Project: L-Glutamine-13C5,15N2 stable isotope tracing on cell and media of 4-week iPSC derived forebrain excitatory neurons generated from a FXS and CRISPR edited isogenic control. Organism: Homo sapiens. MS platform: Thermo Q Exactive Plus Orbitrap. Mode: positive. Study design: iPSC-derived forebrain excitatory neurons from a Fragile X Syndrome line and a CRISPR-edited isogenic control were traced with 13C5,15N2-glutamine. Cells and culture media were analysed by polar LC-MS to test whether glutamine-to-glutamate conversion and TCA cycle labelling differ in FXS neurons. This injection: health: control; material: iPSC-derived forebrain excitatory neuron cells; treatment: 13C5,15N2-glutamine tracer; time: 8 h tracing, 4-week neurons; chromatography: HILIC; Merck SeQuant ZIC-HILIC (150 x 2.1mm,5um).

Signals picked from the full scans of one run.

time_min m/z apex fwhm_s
7.30 111.092 1.2e6 11
7.33 328.106 1.7e7 10
7.33 168.077 5.9e6 10
7.35 212.095 1.9e7 21
7.35 310.095 4.7e6 10
7.38 132.102 5.5e6 10
7.38 86.097 3.0e6 20
7.40 264.108 4.2e7 9
7.40 246.097 5.9e6 9
7.40 186.076 1.1e6 10
7.47 306.116 2.2e6 7
7.49 284.134 2.7e7 16
7.49 74.097 5.0e6 17
7.49 88.076 3.5e6 11
7.52 320.074 2.8e6 10
7.52 174.087 1.7e6 14
7.54 304.100 3.7e7 9
7.57 74.061 2.6e6 4
7.59 282.118 9.5e7 21
7.59 132.102 5.2e6 14
7.59 86.097 2.8e6 11
7.59 307.026 1.2e6 13
7.61 162.076 3.5e6 14
7.64 102.055 1.8e7 4
7.64 391.101 1.1e7 24
7.64 234.077 7.2e6 18
7.64 357.132 3.9e6 11
7.64 261.088 3.2e6 17
7.64 244.098 2.7e6 21
7.64 390.105 2.7e6 25
7.64 194.102 2.1e6 34
7.64 180.087 1.6e6 28
7.64 144.066 1.3e6 34
7.64 407.075 1.0e6 25
7.66 234.097 6.9e6 10
7.66 203.053 6.1e6 17
7.66 252.108 3.5e6 11
7.66 379.114 2.2e6 10
7.66 235.094 1.4e6 11
7.66 176.092 1.1e6 42
7.68 121.069 5.7e6 13
7.68 84.045 1.1e6 16
7.71 120.066 1.2e8 13
7.71 74.061 2.7e7 11
7.71 102.055 2.7e7 10
7.71 195.080 1.5e7 10
7.71 314.138 1.8e6 7
7.71 235.072 1.5e6 11
7.71 213.090 1.4e6 11
7.71 488.178 1.0e6 14
7.73 217.062 2.4e7 10
7.73 233.036 2.9e6 10
7.73 258.088 1.6e6 10
7.76 156.077 1.2e7 4
7.76 316.159 2.7e6 21
7.76 86.097 2.7e6 7
7.76 316.155 2.5e6 18
7.78 280.119 1.9e7 16
7.78 315.136 8.9e6 21
7.78 315.143 6.4e6 20
7.78 232.098 2.8e6 17
7.80 316.140 4.0e8 21
7.80 298.129 4.7e7 18
7.80 116.071 4.6e6 17
7.80 309.129 4.4e6 21
7.80 214.074 1.3e6 16
7.83 132.102 5.0e6 14
7.83 88.076 3.2e6 24
7.83 118.087 3.1e6 41
7.83 297.125 1.1e6 18
7.85 83.061 2.3e6 6
7.85 133.074 1.2e6 11
7.85 316.115 9.7e5 20
7.87 132.077 1.1e8 11
7.87 284.080 3.8e6 21
7.87 162.097 3.4e6 7
7.87 111.075 2.8e6 7
7.87 297.057 1.5e6 16
7.87 114.066 1.2e6 24
7.90 258.110 1.3e7 11
7.90 90.055 4.2e6 10
7.92 386.146 3.2e6 13
7.92 165.051 1.3e6 30
7.92 314.146 9.7e5 20
7.94 156.077 2.2e8 16
7.94 110.072 6.2e7 17
7.94 89.055 7.8e6 4
7.94 136.077 4.7e6 13
7.94 157.074 2.4e6 16
7.94 95.061 2.2e6 18
7.94 93.045 2.0e6 16
7.94 115.088 1.0e6 13
7.97 116.071 5.0e6 10
7.97 196.098 3.8e6 8
7.97 283.042 2.5e6 10
7.97 310.125 1.8e6 21
7.97 135.060 1.6e6 4
7.97 106.087 1.5e6 18
7.97 178.074 1.5e6 10
7.97 348.070 1.3e6 10
7.97 220.557 1.0e6 14
7.99 318.129 1.2e7 17
7.99 83.061 2.9e6 13
7.99 72.081 2.8e6 20
7.99 130.050 2.7e6 4
7.99 135.067 2.4e6 4
7.99 156.071 9.5e5 8
8.01 338.122 3.2e7 17
8.01 354.096 3.2e6 16
8.01 111.056 1.1e6 17
8.04 89.055 1.2e8 6
8.06 413.213 5.7e6 11
8.06 526.171 1.0e6 13
8.06 131.053 1.0e6 7
8.08 154.082 3.6e6 17
8.08 154.074 1.4e6 14
8.08 136.056 1.1e6 18
8.08 114.092 9.5e5 54
8.11 136.058 3.4e6 11
8.11 148.074 2.9e6 16
8.11 107.066 2.5e6 17
8.11 88.058 2.0e6 17
8.11 84.045 2.0e6 17
8.11 149.071 1.3e6 16
8.13 177.090 4.2e7 16
8.13 153.090 1.4e7 17
8.13 130.050 8.0e6 14
8.13 135.067 6.9e6 16
8.13 74.097 4.8e6 28
8.13 116.071 4.5e6 6
8.13 88.052 3.2e6 16
8.13 251.160 1.7e6 10
8.13 130.081 1.4e6 13
8.13 134.057 1.2e6 14
8.13 176.087 1.2e6 16
8.13 180.103 9.8e5 13
8.16 154.087 6.1e8 16
8.16 136.064 5.6e8 16
8.16 89.055 1.5e8 13
8.16 153.084 1.6e7 16
8.16 135.061 1.5e7 16
8.16 107.079 1.3e7 13
8.16 146.092 1.7e6 10
8.16 152.093 1.5e6 17
8.16 133.060 1.1e6 17
8.18 147.076 5.8e6 17
8.18 158.046 1.8e6 21
8.18 192.043 1.2e6 21
8.18 329.136 1.2e6 17
8.18 152.080 1.1e6 16
8.20 176.069 2.0e7 21
8.20 158.059 3.0e6 21
8.20 131.047 2.0e6 16
8.20 89.058 1.0e6 13
8.23 290.084 4.8e6 13
8.23 268.103 3.1e6 17
8.23 250.092 1.1e6 18
8.25 131.118 3.9e7 18
8.25 132.102 4.7e6 27
8.25 113.108 3.1e6 51
8.25 86.097 2.4e6 11
8.27 74.097 5.9e6 10
8.27 116.071 5.2e6 22
8.27 88.076 3.6e6 17
8.30 365.105 5.0e6 32
8.30 171.149 3.3e6 228
8.34 198.051 2.0e6 20
8.34 111.092 1.3e6 57
8.37 118.087 2.3e6 72
8.39 132.102 3.9e6 9
8.39 178.059 3.3e6 29
8.39 267.097 1.2e6 12
8.39 120.045 9.4e5 10
8.46 156.077 4.4e7 9
8.49 118.061 2.3e6 4
8.51 106.050 5.9e6 13
8.54 156.077 5.5e7 9
8.54 110.072 1.5e7 20
8.54 234.077 3.3e6 34
8.56 106.050 7.2e6 7
8.58 118.061 8.4e6 10
8.58 150.014 1.5e6 16
8.58 83.061 1.5e6 40
8.61 132.102 3.6e6 9
8.61 86.097 2.1e6 27
8.61 250.051 1.3e6 36
8.63 74.097 5.3e6 29
8.63 111.092 1.2e6 22
8.68 184.073 5.4e6 13
8.68 74.061 1.1e6 75
8.71 132.102 3.6e6 13
8.71 220.082 9.5e5 16
8.90 86.097 1.9e6 29
8.95 111.092 1.2e6 19
8.97 123.041 1.5e6 48
9.26 241.031 2.4e6 10
9.31 74.097 7.6e6 19
9.33 111.092 1.8e6 23
9.33 147.113 1.7e6 71
9.38 309.166 7.9e6 13
9.38 331.148 7.3e6 12
9.38 347.122 1.2e6 12
9.41 291.155 2.3e6 13
9.41 111.092 1.5e6 13
9.45 74.097 6.7e6 12
9.45 104.107 4.4e6 6
9.48 104.107 6.6e6 9
9.53 86.097 1.8e6 16
9.62 114.092 1.0e6 81
9.67 104.107 9.8e7 17
9.70 105.111 5.8e6 13
9.70 90.092 1.0e6 23
9.74 123.041 1.7e6 110
9.77 86.097 1.8e6 69
9.79 239.106 7.5e6 4
9.79 116.071 5.2e6 80
9.79 171.149 4.8e6 49
9.79 128.954 1.8e6 25
9.82 88.076 6.6e6 35
9.82 123.056 2.1e6 141
9.82 118.087 1.9e6 22
9.82 130.159 1.7e6 42
9.86 113.108 4.3e6 97
9.86 90.092 1.1e6 19
9.89 74.097 1.2e7 11
9.89 359.153 2.0e6 11
9.89 114.092 1.6e6 69
9.94 337.172 1.2e8 14
9.94 144.048 5.9e6 16
9.94 118.087 1.5e6 17
9.94 217.130 1.1e6 13
9.96 265.112 4.6e7 27
9.96 122.072 1.4e7 29
9.96 471.219 3.0e6 14
9.96 175.119 3.0e6 13
9.98 291.155 5.5e6 13
9.98 84.081 1.4e6 7
10.01 309.166 2.7e7 13
10.01 331.148 4.8e6 16
10.01 156.077 3.8e6 7
10.01 239.106 1.1e6 6
10.10 72.081 2.8e6 13
10.13 115.123 1.7e6 58
10.13 87.092 1.1e6 32
10.15 116.071 3.4e6 20
10.18 156.077 4.4e6 10
10.18 111.092 2.8e6 29
10.20 74.097 1.1e7 20
10.20 88.076 5.5e6 29
10.20 139.123 1.2e6 29
10.22 130.159 1.8e6 58
10.22 100.113 1.2e6 56
10.25 90.092 1.2e6 19
10.27 442.147 1.3e6 13
10.30 413.213 1.2e7 25
10.39 112.087 9.9e5 20
10.39 128.954 9.5e5 28
10.44 74.097 1.1e7 20
10.44 171.149 3.5e6 17
10.56 88.076 5.4e6 16
10.56 156.077 5.4e6 25
10.56 110.072 1.6e6 59
10.56 100.113 1.1e6 26
10.56 203.150 1.0e6 14
10.63 132.102 2.3e6 54
10.76 74.097 1.1e7 10
10.76 88.076 5.6e6 12
10.76 115.123 1.7e6 6
10.76 213.098 1.3e6 17
10.76 139.123 1.0e6 39
10.78 123.056 2.5e6 35
10.83 74.097 1.1e7 6
10.83 87.092 1.0e6 12
10.85 267.174 1.5e6 19
10.88 222.116 7.8e6 22
10.90 74.097 1.2e7 14
10.90 113.108 5.3e6 52
10.90 115.123 1.8e6 9
10.95 309.166 1.2e7 17
11.02 331.147 1.6e6 20
11.09 88.076 5.6e6 16
11.12 114.092 1.3e6 22
11.14 123.056 2.1e6 16
11.29 88.076 5.5e6 7
11.31 74.097 1.9e7 19
11.31 171.149 4.9e6 109
11.31 116.071 4.5e6 119
11.31 72.081 3.9e6 112
11.31 123.056 2.5e6 29
11.31 104.107 2.1e6 6
11.31 130.159 2.1e6 51
11.31 132.102 2.0e6 54
11.31 239.106 1.7e6 6
11.31 100.113 1.7e6 77
11.31 118.087 1.5e6 103
11.34 88.076 8.8e6 31
11.36 74.097 1.1e7 7
11.43 139.123 1.1e6 60
11.46 123.041 1.8e6 20
11.80 74.097 1.2e7 6
11.80 88.076 5.9e6 7
11.80 130.159 1.8e6 9
11.84 74.097 1.2e7 13
11.84 123.041 1.7e6 38
11.84 114.092 1.4e6 33
11.97 114.092 1.5e6 7
11.99 137.071 5.2e6 7
12.01 88.076 6.4e6 16
12.01 115.123 2.0e6 73
12.01 130.159 1.8e6 15
12.04 128.954 1.4e6 84
12.04 100.113 1.3e6 16
12.04 96.081 1.0e6 141
12.06 113.108 5.8e6 75
12.06 90.092 1.3e6 125
12.09 111.092 3.3e6 132
12.11 130.159 1.8e6 17
12.11 139.123 1.2e6 6
12.13 74.097 1.3e7 12
12.13 114.092 2.1e6 13
12.16 137.071 1.1e7 10
12.18 118.087 1.2e6 9
12.28 74.097 1.4e7 12
12.28 88.076 6.4e6 7
12.28 273.142 2.0e6 22
12.30 72.081 3.5e6 14
12.30 130.086 1.4e6 7
12.30 84.081 1.1e6 7
12.33 114.092 2.7e6 14
12.33 115.123 1.9e6 121
12.33 87.092 1.3e6 91
12.35 74.097 1.4e7 19
12.35 113.108 5.6e6 20
12.35 234.134 2.3e6 27
12.35 139.123 1.1e6 13
12.37 251.160 8.7e7 29
12.37 233.150 6.9e6 26
12.37 131.118 2.7e6 120
12.40 215.139 1.4e6 26
12.42 84.081 1.1e7 6
12.42 118.087 1.2e6 22
12.42 198.113 1.2e6 30
12.45 462.248 2.9e6 16
12.47 130.086 4.2e7 7
12.50 72.081 3.2e6 13
12.50 87.092 1.4e6 19
12.52 88.076 6.9e6 13
12.52 130.159 2.0e6 50
12.54 191.103 2.9e6 17
12.57 147.113 8.2e7 19
12.57 130.086 5.0e7 6
12.57 84.081 2.1e7 17
12.57 111.092 2.6e6 11
12.57 191.077 2.6e6 27
12.57 169.095 1.4e6 17
12.61 413.213 3.8e6 23
12.61 358.200 2.8e6 19
12.64 212.095 1.8e7 32
12.64 129.102 3.5e6 16
12.64 156.077 2.1e6 29
12.64 128.071 1.8e6 37
12.64 368.221 1.1e6 19
12.64 139.123 1.1e6 32
12.64 96.081 1.1e6 20
12.66 234.077 1.1e6 26
12.69 116.071 3.5e6 23
12.71 88.076 6.4e6 37
12.71 87.092 1.4e6 16
12.73 72.081 3.3e6 17
12.73 118.087 1.2e6 10
12.76 111.092 2.7e6 7
12.86 74.097 1.2e7 6
12.86 118.087 1.2e6 10
12.88 116.071 4.1e6 12
12.88 87.092 1.1e6 12
13.00 74.097 1.2e7 7
13.05 176.116 2.6e6 26
13.05 158.093 1.7e6 23
13.05 130.098 1.4e6 35
13.07 175.119 1.7e8 27
13.07 74.097 1.3e7 7
13.07 197.101 3.7e6 24
13.07 386.207 2.6e6 29
13.07 219.109 2.3e6 20
13.07 371.212 2.0e6 16
13.07 131.118 2.0e6 9
13.07 181.139 1.7e6 26
13.07 130.159 1.6e6 17
13.07 349.231 1.6e6 19
13.10 116.071 4.5e6 12
13.10 100.113 1.2e6 16
13.12 219.083 1.3e6 32
13.17 90.092 1.0e6 16
13.19 171.149 4.2e6 35
13.21 123.056 2.6e6 95
13.21 87.092 1.2e6 23
13.26 116.071 4.5e6 25
13.26 118.087 1.4e6 22
13.33 74.097 1.2e7 7
13.38 171.149 4.1e6 25
